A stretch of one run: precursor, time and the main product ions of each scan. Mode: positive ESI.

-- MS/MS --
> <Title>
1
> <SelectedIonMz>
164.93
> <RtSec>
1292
62.983:248;
69.917:54;
119.019:467;
137.029:85;
141.057:59;
142.035:999;
148.892:60;
160.046:95;
164.931:892

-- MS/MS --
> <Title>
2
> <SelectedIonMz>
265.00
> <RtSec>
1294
223.977:301;
241.988:999;
256.003:247;
265.004:770

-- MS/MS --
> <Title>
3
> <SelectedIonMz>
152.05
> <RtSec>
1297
58.066:52;
59.074:82;
87.100:41;
88.107:999;
89.110:90;
134.112:480;
135.115:60;
152.048:268

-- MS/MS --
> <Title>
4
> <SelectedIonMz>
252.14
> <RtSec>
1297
98.985:999;
104.107:614;
108.104:72;
160.105:72;
167.872:76;
190.231:77;
199.195:67;
223.978:122;
224.046:73;
241.988:563

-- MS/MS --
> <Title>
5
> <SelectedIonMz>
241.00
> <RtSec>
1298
131.958:31;
212.824:34;
213.993:270;
223.977:75;
232.004:222;
241.004:999

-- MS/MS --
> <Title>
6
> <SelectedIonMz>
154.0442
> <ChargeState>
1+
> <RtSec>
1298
58.066:183;
59.074:222;
76.955:38;
90.108:34;
146.036:46;
154.044:999

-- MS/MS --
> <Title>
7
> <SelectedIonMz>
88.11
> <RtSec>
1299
56.050:92;
70.066:791;
72.045:136;
72.082:204;
88.107:999

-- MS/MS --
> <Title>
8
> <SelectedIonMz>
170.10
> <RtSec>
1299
72.045:514;
83.086:80;
89.072:972;
92.050:50;
170.097:999

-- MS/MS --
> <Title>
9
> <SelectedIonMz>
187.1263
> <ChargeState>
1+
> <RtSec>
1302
83.086:124;
88.022:999;
187.127:523

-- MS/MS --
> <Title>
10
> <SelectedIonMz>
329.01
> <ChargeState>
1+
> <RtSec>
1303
88.020:33;
97.886:35;
98.985:999;
174.992:249;
176.990:172

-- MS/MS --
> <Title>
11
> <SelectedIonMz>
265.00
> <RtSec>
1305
223.977:369;
241.988:999;
256.004:259;
265.004:817

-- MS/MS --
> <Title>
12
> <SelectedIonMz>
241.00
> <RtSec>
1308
59.902:28;
213.993:225;
223.978:151;
232.004:253;
241.004:999

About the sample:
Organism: Pseudomonas_sp
Instrument: Q Exactive
Preparation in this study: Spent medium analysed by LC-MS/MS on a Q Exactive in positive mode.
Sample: material: spent medium; treatment: bacterial isolate incubation in plant exudates; strain: URHB0015; method: Q Exactive, positive mode, LC-MS/MS
Data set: Avena isolates exudates uptake
Tags: Avena, isolates, exudates, uptake
